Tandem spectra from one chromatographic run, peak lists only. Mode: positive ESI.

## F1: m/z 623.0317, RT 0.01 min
mass	height
125.9900	4.2
331.9542	10.0
351.9612	6.9
393.9682	12.1
413.9748	11.7
415.9720	7.0
455.9857	16.1
457.9809	5.0
475.9931	13.4
477.9879	34.3
540.0062	76.3
541.0114	7.9
558.0175	25.8
623.0319	100.0

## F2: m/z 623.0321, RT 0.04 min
mass	height
289.9422	5.9
331.9521	10.1
351.9601	6.4
393.9694	13.8
413.9749	12.7
415.9726	11.8
455.9883	15.7
475.9942	17.4
477.9893	33.1
540.0056	79.9
541.0080	7.7
558.0159	29.1
559.0187	5.1
623.0325	100.0

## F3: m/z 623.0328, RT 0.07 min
mass	height
289.9437	8.3
331.9538	10.7
351.9597	6.6
393.9708	20.1
413.9775	12.9
415.9721	10.9
455.9879	14.8
457.9828	6.3
475.9938	19.2
477.9885	32.4
540.0056	89.6
541.0098	11.1
558.0168	32.6
623.0316	100.0

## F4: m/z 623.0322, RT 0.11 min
mass	height
289.9439	6.3
331.9525	8.0
351.9591	6.7
393.9684	20.6
413.9770	8.5
415.9728	11.1
455.9871	17.8
475.9940	19.0
477.9890	30.3
478.9896	5.6
540.0061	81.8
541.0065	8.0
558.0165	27.5
623.0320	100.0

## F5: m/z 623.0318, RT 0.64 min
mass	height
289.9429	4.6
331.9542	9.1
351.9591	5.5
393.9696	17.7
413.9774	13.1
415.9719	11.9
455.9859	12.0
457.9829	4.0
475.9925	21.5
477.9885	30.2
540.0059	76.9
541.0079	7.5
558.0151	29.1
623.0318	100.0

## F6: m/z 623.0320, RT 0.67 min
mass	height
269.9361	5.4
331.9539	11.4
351.9589	10.4
393.9705	19.0
413.9737	13.0
415.9722	11.0
455.9839	19.2
475.9921	19.0
477.9888	37.1
478.9855	5.6
540.0060	84.2
541.0091	9.8
558.0159	29.3
623.0325	100.0

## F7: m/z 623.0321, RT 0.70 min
mass	height
289.9425	4.7
331.9536	7.4
351.9558	4.9
393.9699	14.7
413.9757	10.1
415.9728	10.5
455.9843	17.4
457.9841	4.3
475.9948	15.2
477.9881	29.6
540.0067	77.1
541.0060	8.2
558.0160	28.1
623.0319	100.0

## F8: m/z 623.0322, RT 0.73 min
mass	height
289.9423	5.4
331.9528	7.2
351.9605	5.7
353.9544	5.0
393.9712	16.8
413.9766	12.3
415.9716	11.7
455.9886	16.8
475.9946	14.7
477.9889	30.8
540.0054	78.1
541.0087	10.3
558.0168	29.1
623.0321	100.0

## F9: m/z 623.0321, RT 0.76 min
mass	height
331.9521	9.5
351.9593	8.6
393.9710	19.2
413.9774	11.6
415.9738	9.1
455.9873	15.6
457.9814	7.1
475.9917	25.7
477.9899	33.5
478.9865	5.0
540.0055	81.9
541.0068	11.3
558.0156	26.7
623.0329	100.0

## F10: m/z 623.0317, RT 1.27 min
mass	height
289.9438	5.9
331.9543	8.7
351.9626	6.1
393.9710	15.3
413.9762	11.4
415.9722	14.4
455.9867	16.3
457.9812	4.9
475.9905	16.1
477.9896	29.5
540.0048	79.2
541.0094	8.6
558.0160	23.2
623.0320	100.0

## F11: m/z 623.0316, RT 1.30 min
mass	height
331.9515	7.3
351.9589	5.5
393.9697	18.0
413.9778	10.2
415.9724	9.3
455.9868	16.7
457.9826	4.9
475.9932	19.9
477.9872	31.3
478.9877	4.6
540.0063	86.8
541.0082	6.9
558.0153	28.2
623.0329	100.0

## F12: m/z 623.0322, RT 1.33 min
mass	height
289.9448	6.6
331.9526	5.8
351.9600	6.2
393.9707	17.7
413.9751	9.9
415.9717	12.2
455.9850	15.0
475.9919	18.8
477.9876	31.5
478.9843	5.7
540.0060	85.4
541.0092	9.9
558.0182	30.5
623.0316	100.0

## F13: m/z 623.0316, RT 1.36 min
mass	height
331.9558	8.2
351.9591	8.2
393.9682	16.4
413.9766	12.0
415.9716	10.6
455.9888	11.9
457.9810	5.3
475.9923	18.2
477.9893	33.5
478.9869	5.1
540.0050	75.7
541.0107	9.5
558.0159	29.7
623.0313	100.0

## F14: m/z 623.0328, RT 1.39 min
mass	height
331.9525	6.6
351.9589	5.2
393.9697	15.4
413.9764	9.0
415.9724	7.9
455.9837	12.9
457.9842	5.8
475.9925	15.8
477.9887	34.2
478.9851	4.1
540.0054	82.5
541.0065	10.4
558.0150	25.8
623.0326	100.0

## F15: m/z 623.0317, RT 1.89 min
mass	height
329.9579	4.4
331.9532	8.1
351.9563	5.9
371.9683	4.1
393.9684	12.1
413.9755	11.4
415.9699	9.3
455.9867	16.6
475.9933	21.5
477.9883	33.9
540.0069	82.6
541.0067	9.0
558.0155	26.9
623.0327	100.0

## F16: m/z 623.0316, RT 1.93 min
mass	height
331.9491	10.0
351.9588	6.4
353.9538	4.3
393.9712	18.8
413.9770	11.4
415.9713	10.5
455.9855	14.0
457.9807	5.1
475.9913	14.5
477.9883	33.7
540.0045	91.9
541.0086	9.1
558.0149	30.1
623.0318	100.0

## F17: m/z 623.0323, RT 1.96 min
mass	height
291.9397	4.0
331.9553	9.5
351.9603	4.8
393.9705	14.3
413.9749	8.9
415.9698	11.4
455.9886	12.5
457.9856	5.1
475.9922	19.1
477.9887	32.4
540.0054	80.1
541.0059	8.6
558.0151	27.8
623.0322	100.0

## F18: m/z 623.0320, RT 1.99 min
mass	height
329.9581	4.1
331.9525	7.5
351.9594	8.5
393.9707	18.8
413.9758	8.9
415.9711	10.3
455.9883	13.4
457.9836	4.2
475.9922	18.9
477.9889	30.0
540.0062	79.9
541.0093	10.9
558.0166	30.0
623.0330	100.0

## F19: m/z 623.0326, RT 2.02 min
mass	height
289.9440	6.3
331.9536	7.0
351.9594	5.0
393.9701	14.2
413.9748	13.0
415.9710	9.6
455.9887	15.3
457.9847	4.2
475.9928	19.5
477.9894	31.9
540.0066	80.6
541.0081	11.1
558.0179	30.2
623.0317	100.0

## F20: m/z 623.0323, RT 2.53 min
mass	height
289.9440	5.9
331.9534	10.7
333.9464	4.8
351.9591	6.9
393.9716	18.6
413.9766	10.2
415.9702	12.8
455.9893	16.7
475.9937	14.1
477.9884	32.8
540.0049	76.2
541.0074	8.5
558.0173	26.9
623.0305	100.0

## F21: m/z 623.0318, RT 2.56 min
mass	height
289.9449	3.9
329.9568	3.4
331.9554	7.2
351.9587	7.9
393.9718	15.9
413.9763	9.0
415.9721	8.8
455.9873	8.9
475.9908	13.7
477.9885	24.4
540.0054	71.9
541.0086	7.9
558.0167	22.6
623.0337	100.0

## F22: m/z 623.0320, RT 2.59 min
mass	height
331.9523	9.2
351.9575	5.5
353.9522	4.4
393.9709	16.4
413.9757	11.1
415.9729	8.2
455.9830	15.2
457.9808	5.6
475.9924	20.0
477.9887	29.5
540.0046	83.9
541.0085	10.9
558.0145	29.5
623.0323	100.0

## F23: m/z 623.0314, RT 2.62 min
mass	height
331.9527	7.4
351.9599	9.6
353.9562	5.3
393.9694	15.4
413.9743	10.7
415.9716	8.7
455.9847	14.8
457.9810	5.5
475.9938	17.7
477.9884	28.0
540.0056	90.9
541.0082	8.6
558.0177	35.6
623.0334	100.0

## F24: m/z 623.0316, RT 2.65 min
mass	height
287.9471	5.2
331.9537	6.1
351.9587	3.9
393.9686	9.8
413.9744	9.1
415.9723	11.4
455.9865	11.6
457.9854	4.2
475.9919	13.6
477.9889	28.4
540.0064	80.0
541.0045	10.0
558.0167	24.4
623.0322	100.0

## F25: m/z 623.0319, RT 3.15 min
mass	height
289.9436	4.8
331.9529	8.7
351.9618	5.9
353.9533	4.8
393.9712	14.9
413.9760	10.9
415.9712	11.7
455.9888	15.4
475.9934	14.4
477.9882	26.4
540.0058	76.8
541.0072	9.0
558.0179	24.4
623.0316	100.0

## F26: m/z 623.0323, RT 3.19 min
mass	height
331.9535	6.1
351.9626	6.3
393.9717	17.4
395.9710	4.2
413.9749	13.9
415.9717	13.2
455.9877	15.7
457.9839	5.8
475.9960	19.1
477.9875	38.2
540.0058	88.3
541.0095	9.4
558.0168	28.3
623.0323	100.0

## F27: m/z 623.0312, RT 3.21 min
mass	height
289.9432	5.7
331.9544	7.0
351.9605	7.0
393.9692	19.8
413.9753	10.3
415.9726	9.8
455.9861	14.4
457.9824	9.5
475.9910	19.1
477.9890	35.7
540.0057	97.3
541.0072	8.3
558.0168	29.7
623.0310	100.0

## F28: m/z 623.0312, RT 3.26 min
mass	height
287.9451	4.8
289.9430	7.4
331.9525	8.1
393.9720	11.5
413.9723	15.1
415.9712	13.3
455.9855	14.7
457.9839	5.5
475.9928	15.2
477.9891	30.1
540.0065	86.0
541.0071	8.0
558.0176	26.9
623.0332	100.0

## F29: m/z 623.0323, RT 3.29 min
mass	height
289.9430	6.8
331.9554	8.1
351.9597	7.6
393.9702	14.5
413.9744	9.0
415.9737	8.1
455.9889	11.4
457.9821	4.7
475.9941	21.2
477.9904	32.5
540.0051	82.0
541.0074	9.2
558.0179	26.4
623.0327	100.0

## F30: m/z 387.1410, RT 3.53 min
mass	height
123.0798	7.1
171.1153	19.9
185.1313	8.2
189.1281	17.6
192.0632	18.8
193.0719	100.0
198.1269	19.3
201.1262	7.8
219.1396	9.1
229.1210	8.4
247.1326	54.7
269.1153	7.5
322.1283	56.8
387.1406	19.0

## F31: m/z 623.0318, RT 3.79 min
mass	height
289.9422	4.3
331.9536	6.1
351.9603	5.8
393.9706	14.2
413.9766	10.7
415.9720	15.0
455.9852	15.8
475.9952	17.0
477.9891	27.9
540.0055	78.2
541.0099	7.4
558.0165	24.9
559.0139	5.8
623.0311	100.0

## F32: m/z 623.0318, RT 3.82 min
mass	height
289.9435	4.5
331.9557	6.7
351.9596	7.2
393.9683	18.9
413.9763	14.2
415.9744	10.8
455.9901	13.7
457.9864	5.1
475.9923	17.9
477.9898	34.3
540.0054	87.1
541.0049	11.1
558.0151	27.4
623.0322	100.0

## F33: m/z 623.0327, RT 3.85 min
mass	height
123.0405	4.1
331.9524	5.1
351.9597	5.3
393.9691	11.3
413.9737	8.4
415.9738	11.6
455.9875	13.3
457.9750	3.9
475.9925	15.2
477.9882	31.8
540.0067	82.2
541.0072	10.2
558.0173	22.1
623.0334	100.0

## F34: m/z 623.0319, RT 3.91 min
mass	height
289.9416	6.1
331.9561	6.2
351.9599	7.1
393.9725	17.1
413.9774	5.9
415.9707	8.4
455.9906	11.7
457.9856	5.6
475.9926	20.0
477.9883	29.8
540.0061	84.1
541.0104	10.8
558.0184	24.5
623.0312	100.0

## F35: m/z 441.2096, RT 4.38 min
mass	height
123.0405	4.0
139.0737	2.8
415.2014	100.0
416.2046	19.1
417.2079	2.7

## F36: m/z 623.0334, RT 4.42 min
mass	height
123.0789	5.4
289.1922	8.5
331.9536	5.8
393.9699	13.9
398.2390	7.9
413.9745	8.3
415.9733	9.0
455.9883	13.1
475.9935	18.4
477.9888	31.0
540.0051	92.3
541.0041	10.3
558.0164	29.1
623.0321	100.0

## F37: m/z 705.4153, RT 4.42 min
mass	height
123.0409	5.3
123.0783	8.3
137.0559	8.1
165.0951	4.2
181.0818	4.2
209.0770	5.9
237.1119	5.0
251.1278	4.6
255.1244	6.6
329.1533	5.3
376.2543	7.6
398.2397	100.0
399.2464	27.8
705.4172	21.2

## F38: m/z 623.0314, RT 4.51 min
mass	height
269.9382	4.0
331.9556	5.8
351.9609	4.6
393.9698	16.1
413.9782	12.4
415.9743	8.1
455.9874	13.5
475.9938	20.1
477.9894	26.7
540.0057	73.5
541.0110	7.6
558.0158	20.6
559.0174	4.0
623.0316	100.0

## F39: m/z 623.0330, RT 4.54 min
mass	height
123.0400	6.2
331.9532	9.8
351.9633	6.4
393.9694	17.4
413.9778	7.4
415.9737	8.5
437.1909	7.8
455.9898	13.1
475.9944	17.9
477.9896	31.4
540.0051	83.7
541.0148	8.6
558.0198	26.0
623.0318	100.0

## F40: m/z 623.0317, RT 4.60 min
mass	height
125.9905	4.1
331.9550	7.1
393.9713	14.0
395.9700	4.7
413.9766	9.2
415.9719	8.7
455.9869	10.4
457.9826	5.5
475.9906	14.2
477.9897	31.7
540.0051	77.3
541.0054	6.4
558.0148	24.4
623.0324	100.0

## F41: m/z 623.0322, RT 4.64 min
mass	height
289.9427	5.2
291.9328	5.3
331.9561	8.5
371.9726	4.9
393.9722	14.7
413.9784	9.3
415.9700	9.5
455.9856	14.0
475.9911	18.4
477.9880	24.8
540.0059	84.4
541.0116	14.2
558.0162	28.5
623.0339	100.0

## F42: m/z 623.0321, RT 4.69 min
mass	height
237.1085	5.3
331.9525	10.6
351.9566	4.2
393.9706	12.6
413.9770	9.0
415.9730	13.1
455.9901	14.5
457.9807	4.1
475.9919	15.2
477.9895	28.0
540.0064	72.9
541.0073	6.7
558.0154	30.3
623.0316	100.0

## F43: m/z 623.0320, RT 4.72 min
mass	height
123.0412	6.1
289.9454	7.8
351.9600	7.7
393.9682	17.2
395.9636	5.6
413.9796	10.8
415.9707	6.9
455.9885	10.6
475.9954	16.2
477.9885	30.7
540.0057	81.2
541.0087	6.6
558.0165	27.2
623.0327	100.0

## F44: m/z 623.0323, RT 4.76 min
mass	height
351.9655	5.2
373.9631	5.7
393.9726	11.4
413.9765	7.9
415.9731	13.3
455.9925	13.5
457.9788	5.9
475.9951	18.9
477.9898	34.2
540.0060	87.7
541.0083	10.9
558.0157	30.0
559.0193	5.7
623.0316	100.0

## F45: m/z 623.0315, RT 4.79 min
mass	height
209.0795	6.5
331.9536	10.0
351.9608	8.4
393.9674	15.0
413.9772	9.1
415.9757	7.6
455.9902	15.6
457.9813	6.0
475.9922	17.3
477.9901	23.7
540.0057	76.8
541.0104	9.0
558.0156	27.4
623.0323	100.0

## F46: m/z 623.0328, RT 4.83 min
mass	height
123.0791	6.8
289.9412	5.1
331.9566	6.5
393.9717	12.6
413.9772	9.1
415.9722	6.6
455.9867	13.5
475.9920	12.8
477.9885	25.7
478.9884	5.4
540.0062	83.2
541.0056	8.1
558.0149	28.6
623.0331	100.0

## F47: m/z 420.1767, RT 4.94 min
mass	height
159.1174	4.5
232.0518	4.6
246.0686	3.6
253.1956	5.9
286.1002	7.5
301.1204	7.9
330.1620	100.0
331.1652	31.8
332.1596	44.4
333.1572	16.4
335.1485	4.9
340.1908	3.8
359.1655	3.6
376.1670	3.9

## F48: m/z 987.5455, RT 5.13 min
mass	height
320.1563	30.4
334.1754	99.2
335.1818	27.4
346.1738	67.2
360.1880	28.0
376.1850	47.2
397.2465	24.7
445.2470	100.0
446.2469	41.0
461.2427	27.9
524.2468	34.4
539.3115	22.7
542.3035	25.4
638.3852	51.3

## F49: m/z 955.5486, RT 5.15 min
mass	height
199.1068	15.4
300.1914	75.9
346.1757	65.7
360.1914	51.9
397.2447	21.3
445.2445	100.0
446.2480	25.5
482.2987	21.4
542.2966	37.8
624.3718	36.3
625.3731	15.8
756.4289	15.8
841.4811	21.6
842.4865	15.1

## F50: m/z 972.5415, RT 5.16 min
mass	height
217.1326	12.0
320.1607	100.0
321.1607	15.0
346.1778	48.1
360.1925	34.2
397.2450	20.9
445.2452	88.9
446.2482	22.7
502.2655	30.4
539.3176	14.9
542.2988	40.2
638.3939	35.9
756.4311	16.2
841.4854	19.3

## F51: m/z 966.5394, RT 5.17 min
mass	height
199.1073	31.1
300.1895	29.3
334.1739	100.0
346.1751	84.3
360.1931	69.0
431.2277	70.5
432.2319	28.5
445.2464	76.7
516.2817	33.4
542.2988	45.0
543.2996	23.7
624.3700	31.3
742.4140	33.8
827.4718	29.3

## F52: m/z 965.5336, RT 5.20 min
mass	height
199.1071	21.3
300.1918	53.7
334.1758	49.6
346.1762	89.9
347.1779	20.2
360.1919	41.5
397.2442	21.9
445.2446	100.0
446.2489	29.4
528.2849	22.6
542.2965	28.6
624.3705	22.5
638.3883	27.7
841.4843	26.9

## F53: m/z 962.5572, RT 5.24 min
mass	height
277.1562	21.7
300.1929	52.5
346.1769	70.8
347.1793	24.0
360.1927	42.0
361.1929	20.6
397.2429	30.2
445.2456	100.0
446.2462	35.0
482.2988	21.8
542.2985	52.3
543.3021	26.0
638.3854	36.8
841.4835	23.8

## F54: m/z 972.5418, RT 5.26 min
mass	height
199.1071	17.7
334.1758	100.0
346.1759	75.4
347.1773	15.9
360.1909	32.4
397.2437	18.6
445.2443	90.9
446.2476	27.2
516.2811	34.0
528.2811	20.1
542.2990	31.7
624.3736	20.8
638.3860	21.4
841.4811	25.5

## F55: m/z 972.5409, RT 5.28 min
mass	height
199.1071	15.4
334.1757	100.0
335.1784	18.7
346.1758	53.7
360.1917	53.6
397.2444	17.9
445.2445	88.4
446.2480	22.4
516.2825	28.7
542.2976	46.4
543.3000	14.4
624.3713	37.2
756.4296	15.1
841.4828	23.5

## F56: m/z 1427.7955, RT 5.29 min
mass	height
346.1740	31.0
397.2473	37.1
445.2437	100.0
446.2475	27.1
468.2846	10.8
624.3734	22.7
756.4334	21.2
841.4854	42.2
842.4818	21.3
912.5145	24.2
983.5594	27.9
984.5591	11.5
1068.6073	39.7
1069.6158	25.5

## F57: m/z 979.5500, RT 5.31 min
mass	height
199.1069	13.5
334.1763	100.0
335.1800	20.4
346.1763	46.5
360.1923	40.4
397.2451	14.1
445.2445	82.0
446.2468	22.9
516.2819	24.9
542.2974	38.7
638.3876	37.1
639.3914	12.7
756.4296	11.8
841.4840	18.3

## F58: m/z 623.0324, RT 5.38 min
mass	height
123.0413	8.1
123.0799	6.6
331.9533	8.1
351.9584	7.7
393.9705	20.1
413.9754	8.4
415.9727	9.6
455.9884	13.0
475.9911	17.8
477.9881	28.3
540.0065	76.6
541.0099	9.0
558.0186	28.1
623.0310	100.0

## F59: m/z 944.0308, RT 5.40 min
mass	height
199.1075	13.3
277.1543	100.0
278.1587	15.4
346.1755	41.9
347.1796	8.3
360.1914	21.9
397.2445	10.8
445.2448	60.8
446.2479	17.8
459.2611	9.2
542.2971	15.6
624.3713	33.2
625.3749	10.7
841.4838	11.7

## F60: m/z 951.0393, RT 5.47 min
mass	height
199.1076	14.6
277.1540	100.0
278.1586	16.0
346.1760	47.2
360.1909	22.5
397.2437	11.6
445.2452	65.7
446.2487	16.0
539.3169	11.6
542.2962	14.2
638.3885	31.5
639.3867	10.6
756.4288	8.8
841.4792	10.9

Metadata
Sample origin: Lectera capsici
Instrument: impact HD
Preparation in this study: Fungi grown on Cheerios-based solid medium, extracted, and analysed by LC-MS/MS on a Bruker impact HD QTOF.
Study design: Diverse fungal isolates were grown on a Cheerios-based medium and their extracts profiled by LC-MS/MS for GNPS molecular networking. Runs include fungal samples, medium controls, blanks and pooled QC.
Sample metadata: material: fungal culture extract; medium: Cheerios-based medium
Study: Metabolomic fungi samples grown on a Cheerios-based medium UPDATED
